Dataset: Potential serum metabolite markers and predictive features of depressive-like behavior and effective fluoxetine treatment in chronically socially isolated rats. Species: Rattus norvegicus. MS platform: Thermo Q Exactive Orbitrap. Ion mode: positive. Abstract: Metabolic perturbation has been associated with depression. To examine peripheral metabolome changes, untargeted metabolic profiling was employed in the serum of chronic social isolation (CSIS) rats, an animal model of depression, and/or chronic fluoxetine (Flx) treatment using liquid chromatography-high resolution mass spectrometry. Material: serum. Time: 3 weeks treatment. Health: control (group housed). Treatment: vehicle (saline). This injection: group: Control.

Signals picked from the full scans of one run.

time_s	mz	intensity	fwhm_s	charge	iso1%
905	246.1440	9.4e4	13	-	-
905	170.0407	7.1e4	72	-	-
905	250.1770	6.4e4	72	-	-
905	178.0705	6.1e4	256	-	-
905	189.0729	4.5e4	98	-	-
905	228.0963	4.3e4	23	-	-
905	141.0505	3.9e4	62	-	-
905	413.2647	3.6e4	16	-	-
905	222.0217	2.7e4	33	-	-
905	211.0559	2.7e4	62	-	-
905	265.0149	2.6e4	29	-	-
905	85.0395	2.5e4	137	-	-
905	406.3278	2.4e4	59	-	-
905	96.0572	2.4e4	82	-	-
905	121.0394	2.2e4	29	-	-
909	123.0401	4.9e5	39	1	9
909	276.1545	3.8e5	13	-	-
909	110.0711	1.1e5	20	-	-
909	110.0080	9.9e4	62	-	-
909	288.2022	8.6e4	13	-	-
909	83.0687	8.3e4	26	-	-
909	169.0454	4.2e4	75	-	-
912	86.0233	3.3e4	118	-	-
912	94.5453	2.3e4	23	-	-
915	225.1228	4.3e5	20	1	9
915	317.1809	2.2e5	16	-	-
915	219.1334	2.1e5	13	-	-
915	288.1181	8.8e4	16	-	-
919	130.0860	8.9e5	49	1	7
919	216.1450	3.8e5	13	-	-
919	108.5761	2.6e5	13	-	-
919	279.6853	2.5e5	16	2	26
919	223.0741	2.1e5	13	-	-
919	239.1382	1.2e5	16	-	-
919	238.0808	2.2e4	43	-	-
922	74.0963	1.6e6	72	-	-
922	64.0158	1.2e6	118	-	-
922	143.1176	1.1e6	10	-	-
922	196.1531	1.1e6	13	-	-
922	241.0304	9.1e5	16	-	-
922	84.0806	8.9e5	138	-	-
922	245.0375	4.2e5	13	-	-
922	210.1208	3.5e5	13	-	-
922	249.0445	3.2e5	13	-	-
922	285.1185	2.6e5	13	-	-
922	203.1386	2.1e5	16	-	-
922	76.0392	2.0e5	20	-	-
922	61.0285	1.7e5	118	-	-
922	206.0769	9.7e4	52	-	-
922	166.0510	9.5e4	59	-	-
922	243.0261	8.6e4	13	-	-
922	232.1026	8.2e4	13	-	-
922	171.1376	5.9e4	200	-	-
922	124.0237	4.1e4	59	-	-
922	151.0300	4.1e4	72	-	-
922	256.1135	3.8e4	13	-	-
922	114.5582	3.8e4	65	-	-
922	113.1071	3.3e4	79	-	-
922	242.1021	3.1e4	92	-	-
922	342.3355	2.7e4	69	-	-
922	152.0322	2.7e4	42	-	-
922	95.0437	2.7e4	46	-	-
922	174.1123	2.6e4	46	-	-
922	124.0434	2.4e4	39	-	-
922	154.0358	2.3e4	46	-	-
922	140.0815	2.3e4	42	-	-
922	202.1221	2.2e4	56	-	-
925	189.1343	1.8e6	13	-	-
925	88.0755	8.7e5	137	-	-
925	168.0764	4.0e5	29	1	7
925	244.1284	6.8e4	13	-	-
925	83.0448	2.7e4	56	-	-
925	83.0762	2.4e4	46	-	-
928	259.1393	1.8e5	16	-	-
928	232.1649	6.1e4	16	-	-
928	354.3354	2.4e4	36	-	-
928	105.0697	2.3e4	98	-	-
932	288.2021	3.8e5	13	-	-
932	215.1133	9.7e4	13	-	-
932	299.1819	3.2e4	134	-	-
935	286.1753	2.6e5	26	1	12
935	175.1438	2.2e5	13	-	-
935	202.1545	1.8e5	13	-	-
935	198.1233	4.4e4	26	-	-
935	139.0975	2.7e4	26	-	-
935	413.2649	2.2e4	26	-	-
938	61.0398	1.1e6	262	-	-
938	130.1588	4.5e5	39	-	-
938	60.0558	4.0e5	36	-	-
938	246.1441	3.1e5	20	1	12
938	393.2964	5.6e4	108	-	-
938	150.0547	2.9e4	220	-	-
938	368.4239	2.3e4	56	-	-
938	145.0968	2.2e4	89	-	-
941	304.1606	9.8e5	13	1	10
941	144.9819	6.8e5	33	-	-
941	137.9872	3.8e4	59	-	-
941	198.0039	2.9e4	36	-	-
941	294.2266	2.9e4	72	-	-
941	196.0035	2.6e4	26	-	-
941	167.9983	2.4e4	36	-	-
945	210.1208	2.5e5	13	-	-
945	170.1284	1.1e5	16	-	-
945	196.1053	6.9e4	10	-	-
945	171.1124	6.7e4	16	-	-
945	190.1313	5.4e4	20	-	-
945	144.1073	3.7e4	13	-	-
945	233.0979	2.6e4	16	-	-
945	152.9945	2.3e4	26	-	-
948	203.1387	8.3e5	16	1	8
948	205.1542	8.4e4	20	-	-
948	153.1019	5.5e4	20	-	-
948	172.1077	3.3e4	20	-	-
951	299.1339	6.9e4	13	-	-
951	170.0988	5.3e4	13	-	-
951	164.9203	5.2e4	16	-	-
951	232.1285	4.6e4	13	-	-
951	272.1598	3.3e4	26	-	-
951	140.1067	2.7e4	33	-	-
955	276.1546	1.2e6	16	1	12
955	192.0739	7.3e5	16	-	-
955	204.1339	3.0e5	13	-	-
955	205.1178	2.4e5	13	-	-
955	109.0758	1.8e5	20	-	-
955	144.1129	1.4e5	13	-	-
955	214.0558	1.3e5	13	-	-
955	171.0892	1.2e5	20	-	-
955	211.1160	9.8e4	23	-	-
955	126.1023	7.9e4	20	-	-
955	119.1177	6.0e4	13	-	-
955	213.1592	2.5e4	26	-	-
958	298.1363	1.1e5	13	-	-
958	208.1802	9.7e4	13	-	-
961	125.0837	3.0e4	20	-	-
964	157.0732	9.7e5	13	1	12
964	93.0443	5.1e5	13	-	-
964	139.0862	7.1e4	36	-	-
964	355.0960	3.7e4	16	-	-
964	230.2109	3.4e4	69	-	-
964	100.0721	2.8e4	121	-	-
964	123.0912	2.6e4	141	-	-
968	90.0911	7.1e5	98	-	-
968	311.1449	5.9e5	16	-	-
968	111.0680	4.5e5	16	-	-
968	72.0807	3.9e5	69	-	-
968	112.0866	3.8e5	16	-	-
968	82.0519	2.7e5	16	-	-
968	138.0658	2.0e5	16	-	-
968	139.0498	1.5e5	16	-	-
968	157.0967	1.4e5	19	-	-
968	224.0510	1.1e5	16	-	-
968	134.0709	1.1e5	16	-	-
968	107.0602	1.1e5	16	-	-
968	142.1224	7.6e4	131	-	-
968	106.0523	5.4e4	98	-	-
968	333.1146	4.7e4	16	-	-
968	215.1246	4.5e4	29	-	-
968	152.1067	3.3e4	78	-	-
968	165.0467	3.0e4	52	-	-
968	182.0088	3.0e4	134	-	-
968	158.1537	2.6e4	111	-	-
968	130.0609	2.6e4	29	-	-
968	105.0738	2.3e4	82	-	-
971	164.0842	1.4e6	16	-	-
971	156.0712	1.2e6	13	-	-
971	156.0832	1.2e6	16	-	-
971	187.0694	6.0e5	20	-	-
971	111.0550	5.3e5	16	-	-
971	164.0905	5.2e5	16	-	-
971	156.0851	4.6e5	16	-	-
971	141.1131	3.6e5	142	-	-
971	117.0755	3.1e5	16	-	-
971	156.0659	2.9e5	13	-	-
971	110.0750	2.9e5	13	-	-
971	60.0445	2.8e5	52	-	-
971	333.1268	2.7e5	16	1	18
971	218.1492	1.9e5	16	-	-
971	320.1561	1.8e5	13	-	-
971	156.0642	1.7e5	16	-	-
971	220.0882	1.7e5	533	-	-
971	256.0006	1.7e5	16	-	-
971	117.0818	1.5e5	16	-	-
971	167.0918	1.3e5	13	-	-
971	256.2991	1.3e5	398	1	27
971	110.0763	1.3e5	13	-	-
971	102.0709	9.5e4	13	-	-
971	120.0945	7.4e4	13	-	-
971	365.0644	7.2e4	16	-	-
971	239.1481	5.9e4	319	-	-
971	159.1124	5.3e4	29	-	-
971	194.0321	4.9e4	16	-	-
971	121.0392	4.4e4	13	-	-
971	136.0866	4.3e4	16	-	-
971	137.0706	3.8e4	49	-	-
971	298.1861	3.6e4	26	-	-
971	128.0617	3.2e4	154	-	-
971	125.9857	3.1e4	92	-	-
971	116.0724	3.0e4	23	-	-
971	118.1224	2.9e4	134	-	-
971	133.0631	2.7e4	62	-	-
971	134.0598	2.3e4	49	-	-
974	200.0401	5.0e5	23	-	-
974	342.1381	1.1e5	13	-	-
974	377.0905	7.3e4	16	-	-
974	355.1090	6.0e4	16	-	-
974	296.1149	5.5e4	10	-	-
974	169.0419	2.2e4	42	-	-
977	318.1284	7.6e4	29	-	-
981	260.1707	6.7e4	13	-	-
981	228.2317	3.4e4	239	-	-
984	74.0963	1.7e6	49	-	-
984	144.1015	4.9e5	16	-	-
984	130.1587	4.9e5	26	-	-
984	116.1067	2.5e5	16	-	-
984	130.1223	2.4e5	16	-	-
984	131.0893	2.4e5	13	-	-
984	158.1170	1.6e5	43	-	-
984	219.0822	1.4e5	26	-	-
984	83.0510	9.8e4	33	-	-
984	126.0910	5.2e4	26	-	-
987	70.0649	7.5e5	10	-	-
987	371.2111	3.6e5	20	1	16
987	79.0289	3.0e5	52	-	-
987	117.0736	2.3e5	20	-	-
987	175.0574	1.8e5	13	-	-
987	175.1006	1.7e5	13	-	-
987	223.1433	1.5e5	10	-	-
987	179.0893	1.5e5	16	-	-
987	275.0426	1.3e5	13	-	-
987	857.1236	1.1e5	13	-	-
987	74.0227	1.1e5	10	-	-
987	270.0638	9.0e4	13	-	-
987	83.0399	7.2e4	63	-	-
987	196.1254	4.6e4	49	-	-
987	80.0367	3.5e4	98	-	-
987	133.0314	3.5e4	33	-	-
987	83.0448	3.3e4	26	-	-
987	168.0154	3.1e4	23	-	-
987	129.1383	3.1e4	46	-	-
987	140.0813	2.8e4	30	-	-
987	226.1641	2.8e4	59	-	-
990	523.3406	7.7e5	13	1	25
990	184.1234	7.4e5	13	-	-
990	84.0572	6.1e5	76	-	-
990	359.2375	5.5e5	13	-	-
990	114.1023	5.0e5	13	-	-
990	157.1082	3.0e5	13	-	-
990	697.4512	3.0e5	13	-	-
990	67.0417	2.1e5	102	-	-
990	184.1291	2.1e5	13	-	-
990	131.1288	2.1e5	13	-	-
990	138.1050	1.7e5	13	-	-
990	207.1084	1.5e5	20	-	-
990	122.0840	1.5e5	23	-	-
990	533.3482	1.3e5	13	-	-
990	167.1037	1.3e5	13	-	-
990	292.1965	1.1e5	16	-	-
990	403.1483	8.3e4	16	-	-
990	857.1696	6.0e4	13	-	-
990	213.0742	4.4e4	13	-	-
990	75.0754	3.0e4	16	-	-
990	72.0443	2.7e4	26	-	-
994	180.0734	8.1e4	16	-	-
994	158.0960	8.1e4	394	-	-
994	83.0496	6.5e4	16	-	-
994	156.1380	5.1e4	269	-	-
994	249.1047	4.8e4	49	-	-
994	170.1170	4.0e4	23	-	-
994	154.0494	3.9e4	26	-	-
994	122.5469	3.7e4	29	-	-
994	180.1011	3.1e4	30	-	-
994	105.0697	2.7e4	23	-	-
994	111.0437	2.3e4	26	-	-
997	126.1023	8.2e5	16	-	-
997	153.0655	7.8e5	16	-	-
997	204.1337	6.2e5	13	-	-
997	171.0896	4.2e5	16	-	-
997	109.0758	3.5e5	16	-	-
997	125.0706	2.7e5	20	-	-
997	124.0866	2.1e5	16	-	-
997	252.1334	1.5e5	13	-	-
997	274.1864	1.0e5	17	-	-
997	142.0859	9.6e4	76	-	-
997	135.0549	6.8e4	13	-	-
997	101.0707	6.0e4	59	-	-
997	319.1599	5.7e4	13	-	-
997	146.1171	5.3e4	30	-	-
997	209.1377	4.5e4	49	-	-
997	128.0815	2.9e4	75	-	-
1000	74.0963	1.8e6	20	-	-
1000	61.0398	1.2e6	53	-	-
1000	104.0704	3.7e5	157	-	-
1000	61.0285	1.9e5	75	-	-
1000	128.1067	1.5e5	26	-	-
1000	96.0678	1.1e5	13	-	-
1000	238.0860	8.2e4	62	-	-
1000	241.0814	3.8e4	13	-	-
1000	68.0495	2.9e4	20	-	-
1000	75.0563	2.7e4	26	-	-
1004	90.0547	1.3e6	20	-	-
1004	114.0659	9.9e5	49	-	-
1004	337.1704	4.3e5	23	1	12
1004	153.0324	2.6e4	20	-	-
1007	221.1489	8.9e5	13	-	-
1007	209.1278	8.3e5	13	-	-
1007	242.6411	2.3e5	13	-	-
1007	102.1275	1.6e5	961	-	-
1010	227.1130	6.6e5	13	-	-
1010	179.1279	6.2e5	20	2	16
1010	357.2482	3.4e5	16	-	-
1010	524.3694	1.5e5	43	1	34
1010	118.0648	8.7e4	46	-	-
1010	126.0659	6.6e4	280	-	-
1010	279.1541	6.3e4	36	-	-
1010	136.0754	5.9e4	395	-	-
1010	158.9636	4.1e4	33	-	-
1010	119.0601	2.6e4	96	-	-
1014	293.2171	1.7e6	13	1	8
1014	191.0761	1.4e6	16	1	7
1014	112.0754	9.7e5	13	-	-
1014	169.0942	9.3e5	16	-	-
1014	154.1231	6.3e5	13	-	-
1014	101.1071	4.5e5	13	-	-
1014	102.0911	4.3e5	20	-	-
1014	90.0943	4.1e5	16	-	-
1014	347.1362	3.3e5	13	-	-
1014	359.1627	3.0e5	16	-	-
1014	136.0996	2.9e5	13	-	-
1014	111.0913	2.6e5	16	-	-
1014	194.1172	2.5e5	702	-	-
1014	79.0289	2.5e5	227	-	-
1014	315.1989	2.4e5	16	-	-
1014	247.0366	2.3e5	16	-	-
1014	369.2481	1.8e5	16	-	-
1014	154.1295	1.6e5	13	-	-
1014	399.1431	1.5e5	16	-	-
1014	113.0594	1.4e5	13	-	-
1014	331.1637	1.3e5	16	-	-
1014	272.1706	1.1e5	10	-	-
1014	85.0663	1.0e5	59	-	-
1014	369.1181	9.1e4	16	-	-
1014	337.1807	8.8e4	16	-	-
1014	301.2312	8.8e4	13	-	-
1014	238.1113	8.4e4	306	-	-
1014	759.5689	8.3e4	16	-	-
1014	315.1863	8.2e4	13	-	-
1014	215.0870	8.2e4	13	-	-
1014	810.5960	7.8e4	33	-	-
1014	138.0911	7.4e4	346	-	-
1014	189.0460	5.8e4	46	-	-
1014	106.0648	5.6e4	13	-	-
1014	85.0771	5.0e4	20	-	-
1014	230.2108	4.3e4	59	-	-
1014	380.2545	3.8e4	53	-	-
1014	94.0618	3.4e4	89	-	-
1014	257.3025	2.5e4	273	-	-
1017	130.0794	2.7e5	13	-	-
1017	137.1009	1.2e5	23	-	-
1017	66.0339	1.2e5	574	-	-
1017	184.1075	1.0e5	13	-	-
1017	527.2491	9.3e4	16	-	-
1017	163.0304	7.5e4	89	-	-
1017	82.0649	6.8e4	16	-	-
1017	522.3535	5.6e4	30	-	-
1017	146.0598	5.2e4	750	-	-
1017	156.1015	4.6e4	46	-	-
1017	291.1536	4.2e4	23	-	-
1017	808.5791	3.7e4	26	-	-
1017	212.0944	3.7e4	23	-	-
1017	376.3196	3.5e4	72	-	-
1017	203.1498	3.2e4	33	-	-
1017	92.1100	2.6e4	145	-	-
1020	309.1645	7.7e5	26	1	14
1020	255.1330	2.7e4	30	-	-
1023	247.1775	6.6e4	10	-	-
1023	351.2114	6.5e4	16	-	-
1023	178.0582	6.1e4	36	-	-
1023	117.1019	5.5e4	23	-	-
1023	173.1282	4.3e4	56	-	-
1023	165.0097	3.9e4	17	-	-
1023	147.0760	3.2e4	129	-	-
1023	154.0495	2.8e4	194	-	-
1023	518.3193	2.6e4	40	-	-
1027	74.0963	1.6e6	23	-	-
1027	132.1016	1.3e6	16	-	-
1027	128.0703	8.2e5	23	-	-
1027	74.0599	7.8e5	299	-	-
1027	205.1542	6.2e5	16	-	-
1027	123.5939	3.6e5	16	-	-
1027	114.0911	2.5e5	329	-	-
1027	263.1106	1.7e5	10	-	-
1027	229.1541	6.2e4	13	-	-
1030	204.1338	6.1e5	13	-	-
1030	146.0808	4.5e5	204	-	-
1030	102.0547	4.2e5	141	1	7
1030	226.1156	3.2e5	13	-	-
1030	76.0392	2.7e5	141	-	-
1030	121.0682	1.7e5	17	-	-
1030	260.1961	9.4e4	17	-	-
1030	187.1438	7.0e4	20	-	-
